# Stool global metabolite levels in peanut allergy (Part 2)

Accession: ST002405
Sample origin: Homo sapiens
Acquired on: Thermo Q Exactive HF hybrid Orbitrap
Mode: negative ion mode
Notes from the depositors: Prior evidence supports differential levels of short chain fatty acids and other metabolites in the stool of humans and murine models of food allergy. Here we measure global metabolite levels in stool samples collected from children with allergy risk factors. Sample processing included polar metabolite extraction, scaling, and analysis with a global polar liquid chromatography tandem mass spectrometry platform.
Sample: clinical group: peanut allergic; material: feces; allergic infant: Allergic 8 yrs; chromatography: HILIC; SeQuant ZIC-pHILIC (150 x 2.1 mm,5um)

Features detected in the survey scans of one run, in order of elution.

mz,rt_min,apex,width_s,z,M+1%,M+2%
306.135,4.13,3.0e5,58,-,-,-
224.092,4.13,1.7e5,57,-,-,-
402.002,4.13,8.6e4,8,-,-,-
296.163,4.13,7.6e4,11,-,-,-
92.058,4.15,2.9e5,9,-,-,-
166.054,4.15,2.4e5,29,-,-,-
93.033,4.15,1.9e5,35,-,-,-
157.123,4.15,1.9e5,16,-,-,-
262.071,4.15,1.7e5,18,-,-,-
201.076,4.15,1.7e5,99,-,-,-
173.045,4.15,1.3e5,13,-,-,-
151.039,4.15,1.0e5,9,-,-,-
308.150,4.15,1.0e5,17,-,-,-
96.969,4.15,9.9e4,24,-,-,-
233.603,4.15,7.2e4,16,-,-,-
857.015,4.15,6.5e4,16,-,-,-
625.140,4.17,2.8e5,32,1,29,40
397.146,4.17,2.2e5,13,-,-,-
395.147,4.17,2.1e5,7,-,-,-
168.030,4.17,1.2e5,8,-,-,-
241.119,4.17,1.1e5,62,-,-,-
194.082,4.17,1.1e5,6,-,-,-
171.066,4.17,9.6e4,17,-,-,-
227.092,4.17,8.8e4,12,-,-,-
533.057,4.17,7.1e4,13,-,-,-
586.069,4.17,7.0e4,9,-,-,-
88.039,4.17,6.8e4,24,-,-,-
101.282,4.17,6.7e4,17,-,-,-
395.134,4.17,5.5e4,7,-,-,-
430.984,4.19,2.5e5,29,-,-,-
459.006,4.19,1.9e5,37,-,-,-
416.989,4.19,1.4e5,29,-,-,-
418.987,4.19,1.4e5,18,-,-,-
797.014,4.19,1.3e5,22,1,24,-
171.102,4.19,1.0e5,11,-,-,-
127.076,4.19,9.6e4,15,-,-,-
285.055,4.19,8.5e4,6,-,-,-
138.019,4.19,7.7e4,19,-,-,-
307.138,4.19,7.2e4,23,-,-,-
99.044,4.19,6.7e4,9,-,-,-
855.018,4.19,6.1e4,16,-,-,-
133.032,4.21,2.7e5,39,-,-,-
91.038,4.21,1.4e5,6,-,-,-
223.061,4.21,1.2e5,9,-,-,-
227.067,4.21,1.1e5,13,-,-,-
128.084,4.21,8.4e4,4,-,-,-
293.114,4.21,7.3e4,13,-,-,-
588.065,4.21,6.8e4,14,-,-,-
443.010,4.21,6.1e4,15,-,-,-
143.107,4.23,1.9e5,24,-,-,-
227.103,4.23,1.4e5,23,-,-,-
146.423,4.23,1.4e5,14,-,-,-
180.015,4.23,1.3e5,16,-,-,-
211.061,4.23,1.1e5,8,-,-,-
77.947,4.23,6.9e4,11,-,-,-
107.886,4.23,6.6e4,13,-,-,-
126.001,4.23,6.0e4,12,-,-,-
795.015,4.25,2.8e5,23,1,35,-
330.106,4.25,1.6e5,24,-,-,-
497.075,4.25,1.4e5,26,-,-,-
239.056,4.25,1.1e5,13,-,-,-
794.022,4.25,1.0e5,15,-,-,-
313.093,4.25,8.3e4,10,-,-,-
337.093,4.25,7.7e4,13,-,-,-
216.143,4.25,7.4e4,7,-,-,-
167.034,4.25,7.2e4,18,-,-,-
199.061,4.27,3.1e5,52,-,-,-
144.975,4.27,2.3e5,26,-,-,-
791.021,4.27,2.2e5,23,1,28,-
434.978,4.27,1.5e5,32,-,-,-
130.086,4.27,1.1e5,17,-,-,-
169.991,4.27,8.8e4,8,-,-,-
531.059,4.27,8.4e4,8,-,-,-
325.093,4.27,7.8e4,39,-,-,-
150.097,4.29,1.3e5,35,-,-,-
220.178,4.29,1.2e5,39,-,-,-
184.110,4.29,1.2e5,11,-,-,-
286.177,4.29,1.1e5,24,-,-,-
230.140,4.29,8.6e4,9,-,-,-
234.088,4.29,7.8e4,10,-,-,-
141.055,4.29,7.4e4,15,-,-,-
235.170,4.29,7.3e4,8,-,-,-
185.118,4.29,6.9e4,6,-,-,-
394.865,4.32,2.4e5,25,-,-,-
396.861,4.32,2.1e5,26,-,-,-
129.091,4.32,2.0e5,16,-,-,-
135.016,4.32,1.4e5,29,-,-,-
171.066,4.32,1.3e5,21,-,-,-
363.181,4.32,7.4e4,15,-,-,-
441.013,4.32,7.2e4,19,-,-,-
329.124,4.32,5.9e4,11,-,-,-
158.924,4.32,5.8e4,14,-,-,-
107.884,4.32,5.6e4,15,-,-,-
93.034,4.34,2.8e5,33,-,-,-
180.015,4.34,1.4e5,23,-,-,-
499.072,4.36,1.5e5,22,-,-,-
203.092,4.36,9.7e4,13,-,-,-
439.269,4.36,7.8e4,16,-,-,-
401.007,4.36,7.5e4,11,-,-,-
184.061,4.36,7.1e4,9,-,-,-
